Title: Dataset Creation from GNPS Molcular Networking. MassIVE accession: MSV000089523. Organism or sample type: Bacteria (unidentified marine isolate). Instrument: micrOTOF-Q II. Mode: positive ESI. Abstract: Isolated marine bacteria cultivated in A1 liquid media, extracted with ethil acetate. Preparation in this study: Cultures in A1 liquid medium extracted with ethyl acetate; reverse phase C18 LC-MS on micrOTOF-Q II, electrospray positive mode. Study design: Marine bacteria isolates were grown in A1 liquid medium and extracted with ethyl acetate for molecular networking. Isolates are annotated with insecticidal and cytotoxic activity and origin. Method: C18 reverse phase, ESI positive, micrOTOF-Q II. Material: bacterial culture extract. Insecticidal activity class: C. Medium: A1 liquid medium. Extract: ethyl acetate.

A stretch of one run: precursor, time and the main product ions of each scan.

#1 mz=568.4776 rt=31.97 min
301.276:1.000
551.452:0.340
359.316:0.330
566.620:0.313
315.283:0.129
302.282:0.126
296.356:0.106
553.441:0.095
117.087:0.091
552.463:0.088
310.279:0.077
566.368:0.073
131.105:0.068
330.309:0.063
565.469:0.061
319.291:0.061
371.221:0.058
535.406:0.056
441.417:0.055
377.333:0.054
305.252:0.051
301.150:0.047

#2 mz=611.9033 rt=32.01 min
595.474:1.000
315.283:0.957
353.217:0.539
310.284:0.517
415.251:0.504
313.308:0.387
309.270:0.363
262.122:0.359
284.146:0.301
354.217:0.241
271.261:0.229
585.278:0.216
371.227:0.194
279.197:0.190
357.332:0.190
311.296:0.186
316.287:0.182
501.374:0.167
269.280:0.165
411.357:0.160
357.061:0.158
358.354:0.154

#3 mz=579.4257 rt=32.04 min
133.086:1.000
313.312:0.602
357.336:0.579
265.167:0.449
353.214:0.424
309.198:0.420
397.245:0.325
117.091:0.274
547.334:0.272
314.310:0.192
450.273:0.170
358.339:0.161
441.270:0.159
283.178:0.151
177.112:0.135
371.220:0.129
289.232:0.128
311.226:0.128
327.203:0.126
111.115:0.124
269.288:0.120
377.222:0.114

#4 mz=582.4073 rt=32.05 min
133.085:1.000
313.310:0.358
357.335:0.264
117.091:0.260
309.188:0.253
314.312:0.195
377.212:0.191
353.214:0.168
371.226:0.136
547.323:0.134
265.165:0.132
358.331:0.122
459.286:0.114
327.204:0.107
397.242:0.106
450.273:0.101
419.221:0.101
333.186:0.097
441.278:0.093
322.236:0.093
354.218:0.089

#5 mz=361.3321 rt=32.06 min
108.043:1.000
95.078:0.425
318.223:0.425
298.056:0.400
318.117:0.367
346.260:0.358
124.024:0.350
134.098:0.350
107.002:0.342
119.042:0.342
126.052:0.317
306.259:0.308
286.010:0.292
347.156:0.292
117.067:0.283
314.234:0.275
345.152:0.217
359.212:0.208
290.945:0.158
318.793:0.142
269.173:0.125
318.975:0.108

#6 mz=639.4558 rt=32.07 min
283.263:1.000
311.294:0.979
117.091:0.663
291.220:0.384
349.262:0.335
407.295:0.308
262.192:0.219
297.277:0.216
465.342:0.214
408.303:0.189
292.219:0.179
312.304:0.172
284.267:0.166
133.088:0.134
350.264:0.129
447.292:0.109
623.499:0.105
367.265:0.103
637.410:0.099
466.339:0.097
429.262:0.094
309.229:0.094

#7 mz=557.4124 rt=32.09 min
557.405:1.000
313.307:0.490
554.544:0.383
357.325:0.328
371.225:0.293
133.084:0.240
353.216:0.214
117.089:0.186
555.541:0.174
358.339:0.154
428.261:0.151
269.278:0.141
547.343:0.139
503.303:0.134
425.319:0.130
327.206:0.129
441.271:0.127
309.188:0.123
540.416:0.122
377.210:0.103
539.408:0.096
314.325:0.088

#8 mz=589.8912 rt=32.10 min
570.470:1.000
313.312:0.533
587.391:0.356
571.484:0.327
585.275:0.237
572.493:0.217
109.100:0.206
280.187:0.203
133.086:0.190
262.144:0.186
503.301:0.168
587.579:0.166
353.212:0.153
520.314:0.139
497.243:0.126
335.246:0.124
362.188:0.122
284.148:0.119
396.255:0.117
269.286:0.113
573.365:0.113
397.260:0.111

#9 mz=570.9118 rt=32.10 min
371.225:1.000
568.605:0.582
568.456:0.542
551.458:0.512
359.306:0.416
553.433:0.410
271.263:0.346
327.185:0.279
552.453:0.211
89.062:0.202
316.297:0.192
265.173:0.179
533.388:0.154
305.236:0.152
317.139:0.139
309.192:0.127
430.395:0.127
417.353:0.124
95.086:0.122
133.081:0.119
275.092:0.119
314.334:0.119

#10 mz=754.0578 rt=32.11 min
117.085:1.000
291.218:0.960
367.261:0.875
407.295:0.869
101.058:0.836
751.490:0.836
735.628:0.797
540.409:0.791
349.259:0.706
521.401:0.673
389.269:0.601
311.294:0.594
271.723:0.562
341.347:0.556
409.294:0.536
487.301:0.529
581.420:0.510
283.287:0.483
270.700:0.477
115.069:0.470
292.230:0.470
321.219:0.464

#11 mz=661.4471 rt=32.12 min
311.303:1.000
384.347:0.837
339.325:0.790
109.096:0.753
659.531:0.753
265.166:0.700
657.397:0.674
635.375:0.647
101.057:0.637
658.490:0.611
459.284:0.589
117.093:0.537
335.255:0.526
97.098:0.521
357.747:0.521
353.216:0.500
524.830:0.490
283.173:0.463
287.164:0.453
471.432:0.447
610.407:0.432
658.960:0.432

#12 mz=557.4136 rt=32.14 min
133.085:1.000
313.310:0.918
353.214:0.491
309.191:0.483
357.333:0.452
428.256:0.433
265.164:0.373
503.314:0.347
397.242:0.343
547.336:0.313
117.089:0.309
283.178:0.289
327.200:0.251
377.216:0.203
441.271:0.203
554.540:0.168
314.317:0.159
428.758:0.155
548.330:0.146
371.225:0.140
557.410:0.135
311.227:0.130

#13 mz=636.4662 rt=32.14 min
117.090:1.000
133.084:0.521
291.216:0.485
311.290:0.441
349.260:0.371
283.263:0.351
407.298:0.351
339.324:0.257
383.349:0.249
465.346:0.216
115.076:0.186
502.814:0.183
111.117:0.171
309.195:0.151
265.160:0.143
408.301:0.140
627.946:0.135
262.194:0.132
628.451:0.131
97.096:0.123
503.318:0.116
371.238:0.115

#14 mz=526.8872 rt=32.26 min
315.291:1.000
524.603:0.448
327.200:0.223
523.601:0.179
283.170:0.151
507.426:0.149
316.295:0.142
525.362:0.089
373.316:0.082
135.112:0.081
508.432:0.076
117.095:0.073
311.209:0.068
510.421:0.063
328.214:0.057
291.284:0.056
511.335:0.053
509.404:0.048
317.277:0.047
471.406:0.039
111.119:0.036
321.254:0.035

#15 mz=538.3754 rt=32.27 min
536.613:1.000
284.325:0.055
298.349:0.054
133.086:0.050

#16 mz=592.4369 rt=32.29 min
133.085:1.000
353.217:0.684
383.352:0.611
265.164:0.586
339.319:0.536
97.098:0.463
309.184:0.443
327.205:0.428
109.099:0.344
309.278:0.317
397.242:0.288
283.167:0.284
406.260:0.284
547.324:0.272
441.275:0.268
111.118:0.254
384.347:0.220
125.127:0.209
95.080:0.187
590.439:0.165
489.413:0.161
340.324:0.152

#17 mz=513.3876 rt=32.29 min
133.084:1.000
313.303:0.307
503.309:0.297
473.098:0.252
459.283:0.247
327.200:0.201
265.165:0.187
309.194:0.181
353.225:0.171
98.093:0.163
283.178:0.155
357.333:0.149
397.250:0.141
117.085:0.120
89.055:0.117
97.099:0.099
390.296:0.098
371.222:0.097
504.304:0.095
441.288:0.094
487.272:0.094
392.288:0.090

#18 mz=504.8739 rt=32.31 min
485.352:1.000
99.043:0.708
108.042:0.625
116.061:0.625
413.324:0.611
487.340:0.611
285.263:0.597
302.169:0.583
125.102:0.569
433.409:0.569
502.417:0.569
95.080:0.541
130.155:0.541
294.200:0.541
304.208:0.541
503.133:0.514
491.453:0.500
126.065:0.486
371.231:0.486
383.348:0.486
460.310:0.486
280.166:0.472

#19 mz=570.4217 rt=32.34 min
371.237:1.000
133.084:0.623
111.118:0.469
551.442:0.447
383.358:0.391
309.188:0.381
397.248:0.357
97.095:0.355
327.198:0.347
329.300:0.322
339.331:0.301
425.335:0.299
428.279:0.269
553.447:0.259
265.158:0.250
547.344:0.243
95.083:0.241
354.221:0.240
117.088:0.238
353.221:0.226
568.483:0.201
109.105:0.199

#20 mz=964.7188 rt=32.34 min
964.712:1.000
948.690:0.192
947.684:0.088
133.089:0.078
949.699:0.058
357.326:0.054
358.350:0.040
962.127:0.040
950.740:0.038
799.372:0.037
319.389:0.032
442.286:0.032
119.097:0.030
313.389:0.030
669.604:0.030
602.406:0.029
117.091:0.027
960.521:0.027
344.129:0.027
111.122:0.026
135.098:0.026
630.437:0.026

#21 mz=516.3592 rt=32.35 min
514.309:1.000
473.094:0.381
133.083:0.257
488.276:0.200
313.311:0.194
503.302:0.194
353.209:0.180
487.291:0.164
177.121:0.141
428.244:0.136
390.306:0.121
429.270:0.104
309.208:0.103
513.400:0.103
419.212:0.101
117.106:0.099
307.249:0.099
335.192:0.099
446.383:0.096
481.358:0.093
421.242:0.088
465.321:0.088

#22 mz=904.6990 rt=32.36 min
469.052:1.000
291.217:0.407
387.356:0.379
279.206:0.338
481.185:0.297
387.271:0.290
116.071:0.262
305.190:0.262
406.337:0.234
457.301:0.214
133.082:0.207
600.492:0.207
521.308:0.193
889.682:0.186
348.276:0.179
602.708:0.179
736.489:0.179
890.713:0.172
426.277:0.145
873.581:0.145
721.447:0.131
310.184:0.124

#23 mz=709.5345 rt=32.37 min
117.087:1.000
291.215:0.870
465.345:0.866
407.299:0.805
311.296:0.792
115.072:0.703
707.602:0.614
270.719:0.415
283.271:0.354
369.366:0.309
540.429:0.297
482.356:0.293
313.283:0.276
343.742:0.248
349.250:0.244
466.341:0.244
262.206:0.240
299.731:0.240
110.081:0.236
557.409:0.236
588.449:0.236
639.450:0.236

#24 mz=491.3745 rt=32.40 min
357.326:1.000
459.267:0.835
371.220:0.780
133.084:0.743
103.061:0.725
309.179:0.670
441.252:0.615
431.372:0.605
415.356:0.532
155.179:0.495
340.211:0.495
419.386:0.495
489.346:0.486
313.303:0.459
362.710:0.449
119.069:0.431
463.406:0.422
481.387:0.413
489.240:0.413
333.214:0.376
344.224:0.376
419.207:0.376

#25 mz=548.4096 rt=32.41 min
298.344:1.000
296.332:0.342
441.271:0.318
339.320:0.299
546.498:0.288
371.233:0.259
297.296:0.238
309.200:0.209
546.352:0.193
383.345:0.146
109.100:0.145
459.293:0.143
130.159:0.140
299.345:0.138
283.167:0.130
403.246:0.119
295.289:0.116
341.339:0.111
111.104:0.109
503.311:0.109
437.220:0.105
354.224:0.101

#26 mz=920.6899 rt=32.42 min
905.672:1.000
516.281:0.325
113.133:0.320
359.329:0.275
397.288:0.265
292.219:0.260
904.666:0.250
184.835:0.240
114.069:0.225
267.185:0.225
382.252:0.225
335.744:0.220
404.844:0.215
637.383:0.215
906.667:0.210
345.809:0.205
370.321:0.200
357.353:0.195
559.488:0.195
579.879:0.195
904.991:0.195
911.456:0.195

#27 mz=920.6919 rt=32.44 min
905.660:1.000
133.093:0.580
906.693:0.437
341.269:0.339
415.303:0.329
681.399:0.302
904.664:0.298
905.936:0.224
354.250:0.220
358.347:0.217
112.111:0.200
789.045:0.159
395.226:0.153
861.656:0.149
553.038:0.146
581.414:0.146
290.127:0.142
562.416:0.142
327.260:0.136
397.251:0.136
476.326:0.136
830.020:0.132

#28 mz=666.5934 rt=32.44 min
341.340:1.000
283.296:0.969
649.559:0.683
311.298:0.591
666.591:0.552
342.344:0.419
650.559:0.334
399.382:0.253
284.294:0.205
312.304:0.137
291.217:0.121
349.248:0.101
653.523:0.080
287.264:0.074
654.508:0.073
345.298:0.065
117.085:0.063
375.290:0.063
343.352:0.056
664.598:0.056
233.172:0.055
367.278:0.055

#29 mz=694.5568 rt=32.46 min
692.600:1.000
101.057:0.876
309.275:0.669
341.341:0.515
283.295:0.385
311.322:0.284
369.369:0.231
342.344:0.209
679.503:0.173
310.281:0.142
277.713:0.138
284.308:0.137
399.389:0.134
291.212:0.084
109.098:0.083
117.086:0.080
284.733:0.079
313.745:0.079
425.279:0.079
271.241:0.077
677.490:0.075
680.531:0.074

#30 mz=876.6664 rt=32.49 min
471.102:1.000
860.631:0.612
861.648:0.513
314.308:0.269
473.108:0.181
876.678:0.156
862.620:0.141
354.217:0.136
313.300:0.122
357.325:0.111
291.727:0.101
295.713:0.101
310.197:0.101
353.202:0.101
133.089:0.092
447.377:0.091
112.140:0.086
113.050:0.082
309.177:0.082
116.052:0.079
282.194:0.077
802.357:0.077

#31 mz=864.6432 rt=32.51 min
428.281:1.000
369.377:0.959
346.724:0.811
278.212:0.648
735.991:0.622
390.341:0.581
677.420:0.541
851.727:0.541
284.295:0.527
602.414:0.527
735.464:0.527
864.644:0.514
325.297:0.500
341.359:0.473
393.322:0.459
473.104:0.432
669.544:0.432
737.622:0.406
311.311:0.392
736.466:0.365
148.084:0.351
473.425:0.351

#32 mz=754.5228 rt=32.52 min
752.634:1.000
369.370:0.997
311.325:0.403
350.762:0.332
735.624:0.293
531.384:0.283
309.201:0.265
291.212:0.261
297.272:0.251
358.351:0.251
545.353:0.230
283.266:0.226
115.078:0.219
295.686:0.212
295.755:0.212
349.273:0.212
370.372:0.208
741.584:0.191
737.644:0.187
298.739:0.184
330.759:0.180
605.399:0.177

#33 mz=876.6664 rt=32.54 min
860.632:1.000
861.637:0.647
471.113:0.347
876.660:0.343
473.098:0.238
862.623:0.182
133.086:0.134
134.090:0.125
117.083:0.108
314.312:0.100
397.243:0.094
116.050:0.088
486.306:0.087
472.126:0.084
313.309:0.076
830.286:0.067
863.633:0.067
103.077:0.066
357.336:0.064
112.131:0.061
548.902:0.060
591.366:0.059

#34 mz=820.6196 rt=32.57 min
820.617:1.000
804.584:0.143
803.593:0.080
389.335:0.065
356.151:0.064
692.456:0.064
342.353:0.061
369.368:0.051
390.332:0.047
265.189:0.040
735.889:0.040
104.056:0.039
103.065:0.039
119.044:0.039
499.334:0.039
284.169:0.038
805.583:0.036
372.797:0.035
290.241:0.034
527.451:0.034
624.557:0.034
314.315:0.033

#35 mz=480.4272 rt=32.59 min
329.304:1.000
271.259:0.578
439.133:0.553
283.175:0.400
463.405:0.322
478.439:0.272
330.306:0.217
387.333:0.207
440.136:0.177
441.142:0.125
447.431:0.119
286.685:0.115
285.280:0.099
307.023:0.089
286.285:0.087
313.310:0.085
117.097:0.083
103.071:0.078
284.081:0.076
434.240:0.076
89.053:0.074
113.139:0.074

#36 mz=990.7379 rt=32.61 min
990.727:1.000
975.711:0.159
383.347:0.131
306.737:0.126
117.093:0.111
97.097:0.104
283.083:0.099
109.114:0.093
133.096:0.093
973.673:0.091
457.418:0.083
474.259:0.078
976.677:0.078
865.510:0.076
111.124:0.071
339.329:0.068
472.403:0.066
765.792:0.063
539.263:0.061
582.300:0.061
381.445:0.053
912.512:0.053

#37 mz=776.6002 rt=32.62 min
776.589:1.000
759.574:0.107
760.557:0.086
647.436:0.056
648.442:0.052
341.341:0.046
369.368:0.034
761.567:0.033
389.342:0.026
283.300:0.025
649.430:0.018
277.209:0.016
412.350:0.016
465.347:0.013
399.369:0.012
763.547:0.012
367.953:0.011
411.859:0.011
275.248:0.011
309.210:0.011
121.061:0.010
276.147:0.010

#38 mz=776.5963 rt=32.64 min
776.585:1.000
647.440:0.175
759.552:0.157
760.563:0.122
648.445:0.051
341.345:0.048
399.378:0.046
535.308:0.041
283.296:0.036
457.427:0.035
277.215:0.030
261.220:0.023
369.371:0.023
346.233:0.021
389.261:0.021
761.554:0.021
281.236:0.019
117.098:0.019
287.255:0.017
740.353:0.017
342.343:0.016
371.237:0.016

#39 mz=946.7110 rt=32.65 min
931.676:1.000
384.370:0.628
524.371:0.524
461.270:0.514
132.073:0.467
455.350:0.457
868.750:0.428
109.096:0.400
407.277:0.400
589.963:0.381
350.273:0.371
802.161:0.362
125.131:0.352
793.744:0.343
836.537:0.333
97.092:0.314
115.072:0.305
444.869:0.286
133.085:0.276
370.104:0.267
309.257:0.257
465.328:0.257

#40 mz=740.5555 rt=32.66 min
740.552:1.000
738.526:0.110
737.527:0.081
309.282:0.072
727.553:0.042
171.139:0.041
723.518:0.025
299.245:0.022
313.307:0.021
133.096:0.020
357.348:0.018
469.338:0.018
739.034:0.018
664.999:0.016
447.299:0.016
303.214:0.015
621.413:0.014
359.276:0.013
442.321:0.013
330.695:0.013
146.058:0.013
327.187:0.013

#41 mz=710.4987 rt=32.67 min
117.090:1.000
407.296:0.948
465.338:0.813
708.611:0.806
311.309:0.762
342.343:0.594
523.414:0.549
697.536:0.542
291.227:0.516
349.261:0.516
707.470:0.516
115.069:0.510
524.392:0.497
472.359:0.394
309.191:0.374
312.287:0.361
297.278:0.355
563.604:0.355
320.250:0.348
320.758:0.336
321.240:0.323
294.686:0.316

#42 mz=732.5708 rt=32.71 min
732.562:1.000
603.407:0.147
715.536:0.131
716.538:0.069
604.415:0.044
121.066:0.039
133.089:0.020
433.363:0.019
309.280:0.017
730.560:0.017
275.249:0.015
343.738:0.015
717.566:0.015
119.085:0.014
491.297:0.013
277.207:0.012
390.346:0.012
384.251:0.011
399.229:0.011
287.175:0.011
349.257:0.011
605.415:0.010

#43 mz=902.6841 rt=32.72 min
887.666:1.000
611.176:0.512
825.437:0.380
441.264:0.331
899.774:0.306
500.312:0.289
370.998:0.281
107.087:0.264
724.925:0.264
347.282:0.256
354.211:0.215
691.474:0.215
900.480:0.215
885.641:0.207
740.539:0.182
531.324:0.174
759.863:0.174
128.076:0.165
696.352:0.165
421.853:0.149
443.872:0.149
886.604:0.149

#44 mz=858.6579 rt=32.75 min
842.636:1.000
858.664:0.916
843.646:0.430
340.335:0.313
349.261:0.293
567.451:0.217
312.256:0.213
844.633:0.213
399.320:0.205
265.147:0.201
839.943:0.201
125.151:0.181
123.099:0.177
383.330:0.169
661.653:0.169
393.148:0.165
731.160:0.165
310.221:0.161
456.279:0.161
529.318:0.161
855.688:0.153
788.819:0.149

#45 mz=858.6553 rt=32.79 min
843.630:1.000
842.620:0.980
133.080:0.468
292.163:0.351
353.212:0.351
385.296:0.344
397.233:0.344
844.629:0.325
112.116:0.312
383.315:0.312
818.902:0.305
854.098:0.292
384.338:0.273
535.225:0.273
370.882:0.253
481.832:0.253
405.252:0.247
773.702:0.240
295.284:0.234
316.179:0.234
409.188:0.234
96.079:0.227

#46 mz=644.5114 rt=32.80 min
644.508:1.000
515.355:0.946
516.358:0.401
627.479:0.361
403.230:0.297
628.487:0.150
404.237:0.081
517.372:0.059
459.279:0.048
121.063:0.033
277.209:0.025
133.087:0.024
278.216:0.023
321.233:0.023
471.323:0.022
359.200:0.022
642.570:0.020

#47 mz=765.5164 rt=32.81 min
765.516:1.000
763.572:0.138
669.448:0.106
299.748:0.079
692.439:0.060
720.469:0.055
341.341:0.053
358.758:0.047
686.464:0.047
299.062:0.047
314.741:0.047
306.736:0.043
283.308:0.043
311.317:0.041
354.804:0.038
749.510:0.038
349.211:0.037
497.350:0.037
324.789:0.036
653.532:0.035
291.209:0.034
306.215:0.034

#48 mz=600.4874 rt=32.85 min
471.331:1.000
359.205:0.456
472.336:0.305
600.482:0.301
583.461:0.180
584.455:0.105
360.212:0.091
121.062:0.072
321.252:0.040
277.214:0.038
415.250:0.033
473.348:0.032
315.179:0.030
133.087:0.028
103.052:0.020

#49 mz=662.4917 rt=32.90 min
662.489:1.000
659.557:0.030
291.229:0.025
407.295:0.024
465.339:0.024
283.296:0.020
341.339:0.019
660.506:0.019
115.076:0.015
642.515:0.015
367.271:0.015
349.279:0.014
649.587:0.014
658.808:0.012

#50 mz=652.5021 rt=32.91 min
639.502:1.000
652.498:0.211
313.307:0.175
415.252:0.161
357.336:0.127
309.189:0.048
353.213:0.039
311.291:0.035
640.521:0.034
265.162:0.033
595.479:0.033
309.272:0.032
397.244:0.032
327.201:0.030
269.287:0.029
101.056:0.028
133.087:0.027
371.230:0.026
401.364:0.026
650.492:0.025
551.453:0.024
507.416:0.021

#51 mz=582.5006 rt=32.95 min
315.286:1.000
582.503:0.566
565.466:0.543
316.287:0.297
580.590:0.297
373.332:0.271
391.342:0.243
566.452:0.214
432.387:0.191
580.322:0.186
374.352:0.160
134.091:0.151
286.281:0.151
579.668:0.151
431.350:0.146
257.245:0.134
579.558:0.129
344.318:0.120
411.296:0.120
133.138:0.117
276.129:0.117
298.361:0.117

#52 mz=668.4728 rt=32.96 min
117.089:1.000
285.279:0.637
329.305:0.475
653.534:0.449
283.292:0.386
666.581:0.371
341.347:0.356
479.391:0.345
650.568:0.317
649.548:0.288
389.258:0.239
407.305:0.224
342.340:0.222
408.301:0.215
465.347:0.215
519.438:0.213
291.213:0.186
175.133:0.169
523.392:0.158
371.245:0.156
350.252:0.155
487.326:0.144

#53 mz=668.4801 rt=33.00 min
117.091:1.000
291.214:0.938
285.273:0.925
341.345:0.754
649.565:0.670
653.524:0.615
407.313:0.471
313.194:0.392
283.293:0.387
329.295:0.385
349.253:0.360
115.070:0.344
666.597:0.326
273.176:0.321
505.352:0.298
342.356:0.292
487.317:0.287
373.331:0.285
429.286:0.285
654.528:0.285
399.378:0.267
545.370:0.221

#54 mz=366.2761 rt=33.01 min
366.280:1.000
89.018:0.086
338.286:0.074
326.345:0.062
327.299:0.058
292.190:0.053
335.254:0.051
364.316:0.051
364.151:0.023
345.149:0.010

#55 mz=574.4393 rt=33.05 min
574.435:1.000
313.244:0.014
111.042:0.012
93.069:0.011
115.116:0.011

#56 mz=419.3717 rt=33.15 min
417.390:1.000
365.313:0.750
419.366:0.734
133.077:0.719
313.315:0.641
295.233:0.609
417.151:0.609
321.135:0.578
278.222:0.547
371.162:0.547
319.208:0.531
95.083:0.516
296.281:0.500
122.053:0.469
155.065:0.406
383.345:0.375
275.157:0.359
324.352:0.344
370.913:0.281
341.394:0.219
109.097:0.141
168.833:0.141

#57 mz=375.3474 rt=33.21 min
352.129:1.000
106.080:0.912
274.150:0.772
373.289:0.737
110.113:0.649
289.151:0.614
250.161:0.561
317.194:0.561
358.270:0.561
357.275:0.491
167.885:0.386
326.168:0.281

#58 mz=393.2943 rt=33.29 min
121.027:1.000
149.040:0.424
376.297:0.331
137.122:0.239
324.130:0.239
95.082:0.228
313.290:0.217
391.416:0.206
335.275:0.196
108.081:0.190
190.040:0.185
362.996:0.185
390.265:0.163
214.069:0.147
299.288:0.141
262.730:0.130
377.325:0.114
152.016:0.076
324.254:0.071
277.070:0.065
244.757:0.049
373.419:0.049

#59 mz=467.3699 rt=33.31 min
467.369:1.000
101.066:0.035
425.153:0.035
465.361:0.032
319.275:0.031
283.194:0.028
240.139:0.027
414.384:0.025
463.533:0.025
422.513:0.024
301.329:0.022
448.363:0.021
451.353:0.019
186.832:0.016
363.852:0.014
465.175:0.012
425.410:0.011
464.933:0.011
451.841:0.011
465.664:0.009

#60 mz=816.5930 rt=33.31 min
336.743:1.000
292.722:0.945
380.769:0.642
117.054:0.495
299.736:0.495
291.214:0.468
564.575:0.459
271.229:0.431
363.307:0.431
433.788:0.431
115.063:0.422
347.206:0.422
270.027:0.413
277.193:0.376
801.654:0.376
356.133:0.358
374.319:0.358
427.921:0.358
309.166:0.349
317.255:0.349
434.304:0.349
360.735:0.339

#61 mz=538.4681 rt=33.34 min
329.299:1.000
521.430:0.733
536.587:0.631
536.441:0.479
285.267:0.401
330.304:0.396
327.200:0.253
272.284:0.235
285.164:0.230
391.354:0.203
120.037:0.198
480.350:0.184
324.175:0.180
329.187:0.180
348.306:0.175
466.331:0.175
522.447:0.171
293.288:0.161
302.897:0.161
395.285:0.161
201.859:0.157
445.375:0.157

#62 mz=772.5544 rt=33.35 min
313.300:1.000
755.590:0.840
329.248:0.547
361.737:0.510
320.753:0.491
351.738:0.491
328.730:0.463
756.605:0.463
603.410:0.444
333.276:0.434
728.096:0.434
622.389:0.415
757.097:0.406
321.335:0.387
727.394:0.387
624.506:0.377
363.313:0.368
433.268:0.340
755.857:0.340
266.215:0.330
283.178:0.330
406.301:0.330

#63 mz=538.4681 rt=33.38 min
329.304:1.000
536.518:0.753
387.340:0.703
536.600:0.690
521.429:0.561
271.271:0.364
327.189:0.301
480.436:0.239
522.468:0.234
95.077:0.184
323.242:0.184
121.089:0.180
284.333:0.172
124.088:0.163
324.332:0.163
356.236:0.163
459.402:0.163
368.101:0.159
264.257:0.155
352.317:0.155
486.328:0.155
269.273:0.151
